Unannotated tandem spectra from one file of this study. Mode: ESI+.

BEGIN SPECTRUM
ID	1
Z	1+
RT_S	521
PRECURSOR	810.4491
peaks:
(153.0561, 88)
(727.8708, 37)
(783.0451, 83)
(810.4543, 100)
END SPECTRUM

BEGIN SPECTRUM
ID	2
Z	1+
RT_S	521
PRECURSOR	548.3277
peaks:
(103.0568, 10)
(105.0703, 36)
(105.0719, 100)
(105.0735, 29)
(106.0754, 14)
(106.0770, 23)
(121.0640, 5)
(121.0693, 4)
(133.0906, 7)
(147.0784, 6)
(147.0823, 5)
(155.0725, 7)
(170.0116, 5)
(211.1388, 4)
(313.9245, 7)
(324.8307, 7)
(356.1991, 5)
(374.2268, 5)
(397.2440, 5)
(427.2843, 7)
(433.1678, 5)
(485.2736, 9)
(485.7889, 6)
(505.3082, 7)
(507.2425, 7)
(507.7480, 4)
(546.3235, 13)
END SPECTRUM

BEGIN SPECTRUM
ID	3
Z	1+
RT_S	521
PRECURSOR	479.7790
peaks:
(103.0568, 5)
(105.0687, 22)
(105.0703, 100)
(105.0719, 69)
(105.0735, 18)
(106.0705, 5)
(106.0754, 6)
(106.0770, 7)
(106.0786, 8)
(111.0426, 6)
(111.0443, 7)
(112.0507, 7)
(133.0870, 10)
(144.0812, 9)
(155.0705, 7)
(199.0952, 8)
(224.9631, 5)
(226.1378, 7)
(243.1202, 7)
(320.6915, 8)
(358.1044, 8)
(367.7044, 10)
(382.1369, 10)
(411.9990, 6)
(412.1593, 11)
(440.2347, 7)
(456.6516, 5)
(479.7855, 9)
END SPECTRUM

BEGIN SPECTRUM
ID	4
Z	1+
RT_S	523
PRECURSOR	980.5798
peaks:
(105.0703, 51)
(105.0719, 100)
(106.0721, 8)
(106.0770, 5)
(117.0535, 5)
(117.0928, 10)
(131.0711, 14)
(131.0873, 5)
(133.0870, 54)
(133.0888, 49)
(133.0906, 17)
(134.0915, 8)
(147.0842, 10)
(149.0996, 15)
(149.1015, 5)
(150.1008, 5)
(159.1030, 6)
(175.0973, 10)
(175.1015, 7)
(177.1126, 25)
(177.1147, 10)
(177.1189, 7)
(191.1053, 6)
(191.1096, 6)
(225.1290, 13)
(225.1314, 15)
(269.1512, 5)
(980.5903, 11)
END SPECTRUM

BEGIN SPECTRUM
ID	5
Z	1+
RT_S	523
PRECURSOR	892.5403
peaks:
(105.0687, 24)
(105.0703, 80)
(105.0719, 100)
(105.0735, 27)
(105.0768, 15)
(106.0754, 16)
(115.0769, 12)
(117.0928, 15)
(119.0503, 11)
(131.0711, 12)
(133.0870, 62)
(133.0888, 54)
(133.0906, 22)
(147.0804, 13)
(147.0823, 22)
(147.0842, 23)
(149.0996, 10)
(177.1147, 9)
(177.1168, 11)
(244.2179, 12)
(400.7477, 11)
(875.5115, 13)
(892.5294, 10)
(892.5341, 46)
(892.5388, 77)
(892.5435, 56)
(892.5482, 48)
(892.5529, 57)
END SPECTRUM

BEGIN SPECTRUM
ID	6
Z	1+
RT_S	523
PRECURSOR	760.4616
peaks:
(105.0703, 68)
(105.0719, 38)
(106.0754, 7)
(117.0945, 4)
(121.0675, 17)
(131.0910, 6)
(133.0450, 3)
(133.0888, 12)
(133.0906, 8)
(133.1034, 10)
(147.0804, 30)
(150.1027, 8)
(353.2169, 9)
(560.0343, 5)
(639.3734, 7)
(743.4336, 8)
(744.4422, 6)
(760.4590, 21)
(760.4633, 100)
(760.4720, 33)
END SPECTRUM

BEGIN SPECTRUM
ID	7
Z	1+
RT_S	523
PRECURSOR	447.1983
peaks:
(122.0607, 25)
(365.0698, 10)
(365.1422, 27)
(365.1453, 61)
(365.1483, 26)
(365.1513, 25)
(366.1485, 19)
(366.1576, 5)
(366.1606, 16)
(367.1531, 50)
(383.1601, 23)
(383.1693, 17)
(384.1599, 22)
(384.1846, 15)
(390.2015, 28)
(401.1464, 34)
(401.1654, 46)
(405.1411, 11)
(406.1691, 33)
(406.1723, 29)
(406.1755, 35)
(406.1787, 100)
(406.1819, 45)
(424.1834, 26)
(425.1865, 30)
(426.2266, 23)
(426.2396, 23)
(431.2295, 23)
END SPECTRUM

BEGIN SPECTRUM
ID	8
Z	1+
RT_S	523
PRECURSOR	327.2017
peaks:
(186.2259, 100)
END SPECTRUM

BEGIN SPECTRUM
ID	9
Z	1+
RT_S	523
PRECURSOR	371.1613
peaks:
(129.0580, 42)
(228.9913, 12)
(268.2653, 28)
(313.1885, 27)
(327.1961, 24)
(327.2018, 21)
(329.1972, 39)
(330.2072, 22)
(347.2137, 21)
(371.1578, 100)
END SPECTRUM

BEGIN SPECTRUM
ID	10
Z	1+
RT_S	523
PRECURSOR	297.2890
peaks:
(95.0837, 64)
(97.1022, 60)
(101.0263, 58)
(111.0809, 100)
(153.1304, 63)
(170.1930, 92)
(233.2169, 56)
(245.2265, 58)
(254.2867, 84)
(271.2761, 56)
(297.2927, 67)
END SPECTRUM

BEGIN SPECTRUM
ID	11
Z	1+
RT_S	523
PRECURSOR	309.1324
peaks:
(100.0756, 11)
(107.0509, 12)
(121.0779, 11)
(136.0438, 11)
(137.9786, 4)
(145.1054, 14)
(173.0623, 14)
(174.1242, 8)
(206.1605, 12)
(227.1084, 10)
(227.8378, 4)
(243.8699, 11)
(269.0060, 5)
(269.0735, 9)
(269.0760, 10)
(309.1327, 64)
(309.1355, 100)
END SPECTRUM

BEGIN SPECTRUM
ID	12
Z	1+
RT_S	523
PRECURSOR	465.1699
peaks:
(98.9626, 28)
(98.9641, 20)
(122.9737, 20)
(126.9714, 27)
(181.0161, 22)
(216.0233, 21)
(365.1453, 26)
(365.1543, 43)
(383.1199, 22)
(383.1570, 27)
(401.1718, 30)
(406.1723, 32)
(406.1755, 100)
(406.1787, 63)
(407.1793, 30)
(407.1825, 24)
(424.1379, 20)
(424.1444, 42)
(424.1476, 49)
(424.1509, 33)
(424.1541, 65)
(424.1867, 21)
(424.1899, 21)
(425.1897, 35)
(426.1450, 43)
(442.1532, 20)
(442.1632, 21)
(443.1573, 31)
END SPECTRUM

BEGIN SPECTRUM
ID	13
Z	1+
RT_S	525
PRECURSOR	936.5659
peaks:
(105.0687, 32)
(105.0703, 57)
(105.0719, 100)
(105.0735, 30)
(107.0722, 8)
(113.0617, 9)
(117.0979, 10)
(121.0675, 7)
(131.0855, 12)
(133.0851, 26)
(133.0870, 46)
(133.0888, 52)
(133.0906, 20)
(133.0924, 9)
(134.0897, 11)
(134.0934, 5)
(145.0635, 11)
(147.0823, 20)
(149.0976, 11)
(163.1125, 7)
(177.1168, 14)
(693.8510, 7)
(784.8680, 9)
(876.5218, 8)
(936.5594, 37)
(936.5690, 46)
(936.5739, 90)
END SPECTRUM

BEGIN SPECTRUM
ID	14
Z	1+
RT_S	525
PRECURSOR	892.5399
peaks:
(105.0687, 41)
(105.0703, 47)
(105.0719, 100)
(105.0735, 30)
(117.0928, 10)
(121.0675, 5)
(131.0729, 6)
(131.0873, 17)
(131.0892, 11)
(133.0833, 14)
(133.0870, 51)
(133.0888, 61)
(133.0906, 10)
(133.0924, 16)
(135.0797, 10)
(147.0804, 9)
(177.1147, 18)
(177.1168, 7)
(191.1096, 8)
(309.1855, 11)
(776.8445, 5)
(783.1335, 9)
(831.4812, 7)
(855.6409, 5)
(892.5388, 31)
(892.5435, 85)
(892.5482, 46)
(892.5529, 33)
END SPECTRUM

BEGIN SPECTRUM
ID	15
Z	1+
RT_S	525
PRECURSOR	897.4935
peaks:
(874.8990, 13)
(895.4777, 7)
(897.4981, 100)
END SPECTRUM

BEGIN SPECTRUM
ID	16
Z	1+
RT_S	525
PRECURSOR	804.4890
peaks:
(103.0552, 14)
(105.0703, 100)
(106.0754, 15)
(107.0738, 6)
(121.0640, 14)
(131.0873, 6)
(132.0916, 6)
(133.0870, 57)
(133.0906, 21)
(134.0915, 9)
(135.0907, 9)
(147.0880, 10)
(148.0863, 9)
(149.0976, 19)
(159.1030, 11)
(165.0943, 13)
(263.1573, 6)
(295.1740, 7)
(417.2342, 9)
(683.3886, 4)
(787.4645, 11)
(788.4715, 6)
(802.4528, 5)
(804.4865, 73)
(804.4954, 74)
END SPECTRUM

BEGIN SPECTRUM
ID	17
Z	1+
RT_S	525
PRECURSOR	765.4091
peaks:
(106.0754, 22)
(133.0888, 44)
(157.0743, 23)
(178.1193, 26)
(676.9840, 8)
(744.0326, 3)
(754.5569, 4)
(765.4044, 47)
(765.4175, 100)
END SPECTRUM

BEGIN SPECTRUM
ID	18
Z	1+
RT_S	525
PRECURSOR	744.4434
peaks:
(105.0687, 17)
(105.0703, 29)
(105.0719, 100)
(105.0735, 33)
(105.0752, 43)
(117.0928, 17)
(121.0658, 27)
(121.0675, 33)
(133.0851, 33)
(133.0870, 21)
(147.0823, 17)
(147.0842, 27)
(177.1126, 18)
(222.1490, 16)
(265.1658, 16)
(373.7531, 20)
(417.2439, 26)
(417.2471, 21)
(481.0671, 16)
(503.2819, 16)
(563.0938, 18)
(592.8920, 17)
(597.1978, 16)
(639.3774, 26)
(639.3814, 17)
(662.9829, 17)
(744.4465, 34)
(744.4508, 19)
END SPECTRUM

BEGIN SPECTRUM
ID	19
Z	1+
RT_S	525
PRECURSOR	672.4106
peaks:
(105.0671, 15)
(105.0687, 37)
(105.0703, 100)
(105.0719, 62)
(105.0735, 23)
(105.0752, 15)
(106.0770, 15)
(118.0832, 18)
(121.0640, 36)
(121.0658, 23)
(121.0693, 17)
(131.0747, 14)
(133.0870, 26)
(133.0888, 24)
(147.0842, 15)
(177.1168, 16)
(257.1726, 20)
(261.1514, 13)
(351.1973, 20)
(356.1961, 17)
(373.2187, 29)
(479.3045, 17)
(551.3250, 13)
(655.3918, 17)
(655.3959, 14)
(672.4032, 30)
(672.4073, 35)
(672.4114, 70)
END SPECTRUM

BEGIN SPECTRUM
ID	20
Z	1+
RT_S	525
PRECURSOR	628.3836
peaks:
(105.0687, 51)
(105.0703, 67)
(105.0719, 45)
(105.0735, 24)
(106.0738, 20)
(120.0559, 19)
(121.0675, 56)
(133.0870, 17)
(147.0842, 18)
(177.1126, 23)
(266.1703, 18)
(343.2089, 19)
(357.2079, 27)
(404.2478, 28)
(417.2568, 17)
(507.2923, 26)
(507.2959, 21)
(507.3030, 53)
(611.3452, 21)
(611.3491, 31)
(611.3569, 26)
(611.3608, 21)
(611.3647, 93)
(611.3726, 18)
(612.3537, 47)
(628.3846, 20)
(628.3885, 77)
(628.3925, 100)
END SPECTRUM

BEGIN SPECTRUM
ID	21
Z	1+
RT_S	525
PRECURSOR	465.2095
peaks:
(101.9497, 15)
(138.0306, 19)
(141.9608, 14)
(365.1453, 32)
(365.1513, 39)
(365.1573, 36)
(366.1515, 26)
(367.1410, 18)
(383.1539, 37)
(383.1601, 45)
(384.1660, 23)
(401.1718, 12)
(406.1723, 92)
(407.1761, 34)
(408.1876, 10)
(424.1834, 100)
(424.2583, 17)
(425.1865, 13)
(426.1091, 10)
(426.1841, 13)
(442.1997, 26)
(443.1506, 16)
(444.1592, 9)
(449.1018, 15)
(460.2110, 12)
END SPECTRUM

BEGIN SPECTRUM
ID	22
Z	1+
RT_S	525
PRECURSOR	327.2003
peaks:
(326.0822, 2)
(326.3791, 37)
(326.3820, 100)
(326.3848, 23)
(327.3848, 31)
(327.6879, 2)
END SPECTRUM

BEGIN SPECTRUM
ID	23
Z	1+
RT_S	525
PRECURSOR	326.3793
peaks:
(186.2281, 3)
(326.3791, 94)
(326.3820, 100)
END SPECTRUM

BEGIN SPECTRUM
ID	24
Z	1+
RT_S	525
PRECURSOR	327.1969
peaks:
(95.0868, 9)
(105.0719, 4)
(266.2941, 7)
(327.1961, 17)
(327.1989, 22)
(327.2018, 100)
END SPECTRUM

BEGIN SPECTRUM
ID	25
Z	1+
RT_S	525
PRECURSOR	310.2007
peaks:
(119.0917, 26)
(122.0746, 6)
(135.0815, 15)
(160.1252, 9)
(186.8259, 12)
(203.1403, 11)
(204.1483, 10)
(219.1725, 12)
(219.1772, 4)
(236.2044, 12)
(247.1680, 31)
(247.1705, 100)
(247.1730, 60)
(247.1755, 47)
(248.1752, 27)
(248.1777, 12)
(267.1406, 14)
(291.2773, 8)
(294.1838, 12)
END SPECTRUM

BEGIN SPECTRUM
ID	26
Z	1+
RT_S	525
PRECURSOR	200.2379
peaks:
(116.1439, 3)
(116.1456, 8)
(200.2385, 68)
(200.2407, 100)
END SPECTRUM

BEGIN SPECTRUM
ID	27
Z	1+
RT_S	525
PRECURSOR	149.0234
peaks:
(105.0363, 19)
(121.0240, 13)
(121.0293, 56)
(149.0263, 100)
END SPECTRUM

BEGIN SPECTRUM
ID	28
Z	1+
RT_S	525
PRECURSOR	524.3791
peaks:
(101.0581, 27)
(101.0613, 100)
(101.0629, 21)
(173.1164, 15)
(173.1206, 52)
(175.1245, 28)
(178.1151, 42)
(315.1885, 30)
(317.1470, 25)
(408.2802, 34)
(506.7550, 26)
(507.3600, 18)
(511.3830, 18)
(513.4040, 30)
END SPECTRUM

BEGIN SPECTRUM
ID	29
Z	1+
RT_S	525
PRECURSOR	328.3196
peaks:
(327.1961, 45)
(327.2018, 70)
(327.2790, 6)
(328.2030, 35)
(328.3176, 30)
(328.3204, 42)
(328.3233, 100)
(328.3262, 69)
(328.3347, 16)
(328.3605, 26)
END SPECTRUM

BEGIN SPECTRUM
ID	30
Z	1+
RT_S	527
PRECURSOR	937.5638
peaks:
(105.0460, 10)
(105.0687, 26)
(105.0719, 100)
(106.0754, 46)
(117.0945, 21)
(121.0658, 13)
(121.0675, 20)
(133.0833, 20)
(133.0870, 68)
(133.0888, 54)
(134.0952, 19)
(147.0842, 9)
(163.1125, 27)
(225.1290, 16)
(263.1496, 13)
(637.4010, 8)
(830.0100, 18)
(919.5609, 15)
(935.4909, 7)
(937.5559, 16)
(937.5656, 30)
(937.5704, 8)
(937.5753, 30)
END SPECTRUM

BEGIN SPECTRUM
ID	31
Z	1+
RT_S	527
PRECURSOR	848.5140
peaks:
(105.0703, 23)
(105.0719, 100)
(105.0768, 18)
(106.0770, 12)
(121.0658, 9)
(121.0675, 18)
(122.0746, 12)
(131.0892, 9)
(133.0797, 12)
(133.0851, 14)
(133.0870, 16)
(133.0888, 14)
(133.0924, 14)
(145.0673, 11)
(147.0842, 15)
(159.0850, 8)
(177.1147, 10)
(374.2268, 5)
(607.9351, 7)
(756.8072, 7)
(764.2070, 12)
(783.8369, 7)
(829.4410, 7)
(831.4903, 6)
(832.4931, 8)
(848.5095, 29)
(848.5141, 64)
(848.5233, 48)
END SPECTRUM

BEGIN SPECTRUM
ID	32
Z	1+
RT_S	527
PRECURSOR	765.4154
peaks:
(105.0703, 11)
(149.0996, 15)
(649.9377, 8)
(676.3879, 4)
(700.8994, 12)
(763.4688, 7)
(763.4776, 36)
(763.7308, 16)
(765.4088, 22)
(765.4175, 100)
(765.4219, 72)
(765.4263, 32)
END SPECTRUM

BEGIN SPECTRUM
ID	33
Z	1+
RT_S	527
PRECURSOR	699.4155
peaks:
(105.0703, 100)
(105.0719, 53)
(106.0770, 11)
(147.0823, 52)
(147.0842, 23)
(373.2126, 18)
(375.0435, 9)
(399.2149, 24)
(506.2962, 26)
(512.3483, 9)
(595.3494, 27)
(596.3485, 18)
(666.1646, 19)
(681.4236, 19)
(699.4067, 16)
(699.4150, 74)
(699.4192, 29)
END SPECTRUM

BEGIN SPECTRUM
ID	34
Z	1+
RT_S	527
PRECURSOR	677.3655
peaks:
(176.0983, 22)
(222.1372, 60)
(284.8859, 5)
(351.2210, 55)
(621.0263, 22)
(677.3624, 27)
(677.3665, 100)
(677.3705, 84)
(677.3747, 42)
END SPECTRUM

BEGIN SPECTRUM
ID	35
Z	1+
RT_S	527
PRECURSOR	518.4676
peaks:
(95.0868, 5)
(108.0818, 3)
(130.1572, 6)
(170.0137, 6)
(198.1465, 11)
(198.1509, 6)
(198.1576, 5)
(198.1865, 4)
(199.1532, 8)
(211.1779, 5)
(280.2320, 3)
(367.1561, 4)
(371.1670, 3)
(381.1490, 5)
(420.1605, 4)
(423.1068, 2)
(425.1767, 4)
(439.4956, 5)
(441.2332, 2)
(442.1997, 4)
(454.1325, 2)
(464.2165, 4)
(518.4651, 37)
(518.4687, 100)
(518.4723, 23)
END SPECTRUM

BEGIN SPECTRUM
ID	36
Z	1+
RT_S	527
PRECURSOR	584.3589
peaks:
(103.0761, 31)
(105.0703, 100)
(105.0719, 82)
(106.0738, 12)
(119.0503, 20)
(127.0587, 28)
(131.0873, 15)
(133.0888, 18)
(137.1020, 23)
(215.1369, 48)
(221.1397, 16)
(251.1390, 25)
(401.2224, 35)
(445.2589, 33)
(463.2704, 50)
(463.2739, 29)
(464.2642, 16)
(465.2828, 17)
(531.3430, 12)
(567.3240, 22)
(567.3278, 25)
(567.3353, 23)
(567.3391, 14)
(568.3295, 25)
(568.3408, 14)
(582.3310, 27)
(584.3539, 44)
(584.3615, 48)
END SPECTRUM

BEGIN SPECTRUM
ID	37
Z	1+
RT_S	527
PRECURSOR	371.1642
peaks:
(105.0703, 8)
(268.2679, 4)
(327.1932, 9)
(329.0653, 1)
(329.1972, 9)
(371.1670, 100)
END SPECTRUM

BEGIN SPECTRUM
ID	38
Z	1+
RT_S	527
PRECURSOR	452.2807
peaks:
(105.0703, 100)
(105.0719, 67)
(105.0735, 25)
(106.0754, 27)
(120.0559, 12)
(131.0910, 29)
(147.0842, 27)
(209.1344, 16)
(227.1275, 22)
(227.1299, 14)
(228.1312, 23)
(331.1872, 21)
(331.1900, 67)
(331.1987, 18)
(365.0970, 25)
(397.2282, 23)
(437.1830, 29)
END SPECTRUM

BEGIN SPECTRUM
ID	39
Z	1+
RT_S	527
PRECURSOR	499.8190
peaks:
(105.0687, 19)
(105.0703, 70)
(105.0719, 100)
(105.0735, 23)
(105.0784, 13)
(106.0754, 48)
(106.9675, 7)
(253.1640, 27)
(378.2207, 24)
(415.7603, 31)
(438.0888, 35)
(458.8661, 15)
END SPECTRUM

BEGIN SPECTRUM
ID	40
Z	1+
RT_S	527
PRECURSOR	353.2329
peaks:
(107.0476, 9)
(109.0319, 13)
(111.0443, 38)
(111.0460, 29)
(111.0476, 16)
(135.0466, 10)
(135.0484, 17)
(153.0580, 12)
(167.1106, 11)
(181.1267, 15)
(209.1161, 9)
(209.1207, 22)
(209.1230, 16)
(237.1136, 84)
(237.1161, 100)
(237.1185, 22)
(238.1197, 12)
(255.1240, 46)
(255.1265, 9)
(255.1291, 28)
(293.1764, 17)
(294.1784, 17)
(297.1674, 16)
(297.1701, 13)
(297.1729, 21)
(297.1783, 17)
(311.1894, 14)
(353.2377, 13)
END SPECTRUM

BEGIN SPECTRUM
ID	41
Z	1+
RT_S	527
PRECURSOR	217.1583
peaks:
(95.0498, 18)
(103.0552, 12)
(107.0509, 15)
(108.0999, 7)
(115.0565, 36)
(116.0588, 9)
(118.0781, 16)
(128.0618, 11)
(128.0653, 15)
(136.8763, 3)
(140.0673, 11)
(142.0794, 12)
(143.0889, 12)
(155.0862, 40)
(155.0882, 32)
(155.0902, 12)
(169.0795, 16)
(169.1042, 29)
(169.1145, 14)
(171.1220, 13)
(173.0956, 16)
(173.1330, 11)
(175.1496, 15)
(184.1271, 10)
(217.1582, 14)
(217.1605, 100)
END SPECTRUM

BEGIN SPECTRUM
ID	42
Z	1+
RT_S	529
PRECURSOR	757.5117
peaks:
(105.0703, 100)
(105.0719, 59)
(105.0735, 25)
(107.0722, 36)
(131.0765, 22)
(131.0873, 30)
(133.0851, 32)
(133.0888, 33)
(133.9616, 11)
(225.1290, 29)
(481.0809, 25)
(639.3734, 35)
(645.0801, 12)
END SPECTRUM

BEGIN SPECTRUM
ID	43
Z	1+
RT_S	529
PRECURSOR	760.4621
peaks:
(105.0687, 40)
(105.0703, 49)
(105.0719, 8)
(105.0735, 16)
(106.0754, 20)
(121.0675, 41)
(121.0693, 13)
(133.0851, 36)
(133.0870, 42)
(133.0888, 32)
(133.0906, 39)
(143.0851, 18)
(147.0823, 25)
(165.0943, 9)
(197.0979, 18)
(365.2177, 18)
(659.9713, 13)
(743.4379, 23)
(744.0499, 3)
(744.4465, 14)
(745.4601, 4)
(760.4633, 29)
(760.4677, 100)
(760.4720, 44)
END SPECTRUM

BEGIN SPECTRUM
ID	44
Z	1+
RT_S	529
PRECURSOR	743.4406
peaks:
(105.0703, 87)
(105.0719, 100)
(105.0735, 17)
(121.0658, 15)
(121.0675, 17)
(124.0820, 20)
(133.0888, 18)
(139.1132, 16)
(153.0972, 22)
(177.1168, 19)
(275.1917, 10)
(275.8474, 9)
(354.2215, 17)
(397.2219, 26)
(481.0636, 9)
(505.3082, 21)
(578.9610, 34)
(620.0146, 18)
(623.2928, 11)
(639.3774, 8)
(662.9789, 16)
(679.9394, 37)
(708.3619, 13)
(728.4081, 21)
(743.4336, 12)
(743.4379, 45)
(743.4508, 18)
END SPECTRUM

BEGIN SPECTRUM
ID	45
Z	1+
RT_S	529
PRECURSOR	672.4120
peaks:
(105.0687, 30)
(105.0703, 37)
(105.0719, 80)
(117.0876, 10)
(119.0537, 6)
(121.0658, 17)
(121.0675, 9)
(121.0693, 11)
(131.0892, 7)
(131.0910, 5)
(133.0888, 42)
(147.0861, 5)
(149.1092, 7)
(175.0973, 12)
(177.1147, 7)
(177.1168, 6)
(551.3250, 6)
(552.3607, 6)
(615.9762, 5)
(631.9271, 5)
(655.3797, 15)
(655.3878, 10)
(655.3999, 11)
(655.4040, 5)
(672.4032, 36)
(672.4073, 35)
(672.4155, 100)
(672.4196, 20)
END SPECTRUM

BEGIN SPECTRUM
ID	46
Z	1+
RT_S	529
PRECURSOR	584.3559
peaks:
(105.0703, 82)
(105.0719, 100)
(106.0819, 17)
(131.0765, 17)
(133.0870, 32)
(133.0888, 28)
(133.1052, 22)
(134.0915, 18)
(147.0804, 19)
(147.0842, 23)
(149.1343, 19)
(221.1397, 20)
(309.1883, 19)
(463.2704, 17)
(463.2739, 31)
(463.3147, 24)
(464.2710, 21)
(464.2846, 24)
(567.3240, 21)
(567.3278, 19)
(567.3316, 55)
(567.3353, 43)
(567.3391, 36)
(568.3257, 23)
(568.3370, 30)
(568.3408, 31)
(584.3539, 17)
(584.3615, 60)
END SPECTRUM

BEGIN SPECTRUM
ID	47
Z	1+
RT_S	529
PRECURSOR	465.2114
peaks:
(118.0867, 40)
(365.1453, 92)
(365.1543, 37)
(366.1545, 38)
(383.1199, 56)
(383.1570, 51)
(383.1601, 100)
(401.1686, 42)
(406.1723, 68)
(406.1755, 69)
(406.1787, 42)
(407.1729, 34)
(408.1876, 35)
(424.1346, 34)
(424.1379, 37)
(424.1444, 97)
(424.1476, 35)
(424.1509, 54)
(424.1769, 35)
(424.1802, 69)
(424.1834, 56)
(424.1899, 51)
(425.0985, 35)
(425.1506, 53)
(426.1450, 58)
(442.1565, 86)
(442.1898, 41)
(442.1997, 36)
END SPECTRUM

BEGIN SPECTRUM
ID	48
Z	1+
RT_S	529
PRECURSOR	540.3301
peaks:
(105.0719, 100)
(106.0754, 10)
(106.0786, 5)
(113.0247, 6)
(121.0658, 12)
(129.0723, 5)
(149.0976, 6)
(175.0973, 5)
(188.0288, 6)
(225.1290, 7)
(315.1801, 14)
(316.1824, 6)
(339.1633, 4)
(383.2405, 4)
(419.2476, 39)
(419.2540, 12)
(420.2415, 5)
(420.2545, 8)
(523.3088, 21)
(524.3069, 17)
(540.3379, 33)
END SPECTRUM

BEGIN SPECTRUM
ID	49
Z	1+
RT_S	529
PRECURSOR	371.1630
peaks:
(101.0613, 18)
(101.0629, 7)
(120.8398, 1)
(134.0220, 10)
(283.2638, 7)
(325.3379, 11)
(327.2047, 5)
(327.2247, 7)
(329.2029, 11)
(329.2087, 8)
(330.2043, 5)
(345.2113, 12)
(345.2143, 3)
(347.2137, 19)
(347.2785, 4)
(371.1639, 38)
(371.1670, 100)
END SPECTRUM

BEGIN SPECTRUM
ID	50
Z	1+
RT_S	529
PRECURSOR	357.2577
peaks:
(95.0868, 38)
(101.0597, 36)
(101.0613, 32)
(111.0460, 51)
(128.9880, 5)
(129.0562, 30)
(136.1194, 18)
(191.1883, 14)
(277.0745, 5)
(294.0727, 27)
(303.2347, 29)
(309.2466, 35)
(320.2700, 42)
(320.2728, 32)
(341.2386, 37)
(357.2587, 100)
END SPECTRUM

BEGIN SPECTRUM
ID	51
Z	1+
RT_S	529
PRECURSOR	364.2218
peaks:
(105.0703, 44)
(105.0719, 100)
(105.0735, 29)
(105.1124, 5)
(106.0738, 23)
(106.0754, 37)
(107.0509, 25)
(121.0606, 22)
(147.0804, 43)
(165.0557, 19)
(225.1290, 59)
(225.1337, 22)
(267.0657, 16)
END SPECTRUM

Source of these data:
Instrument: timsTOF fleX
Run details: run type: blank; method: timsTOF fleX
Study: TIMSCONVERT Raw Data LC-TIMS-MS/MS MALDI-TIMS-qTOF-DD MAALDI-TIMS-qTOF-IMS
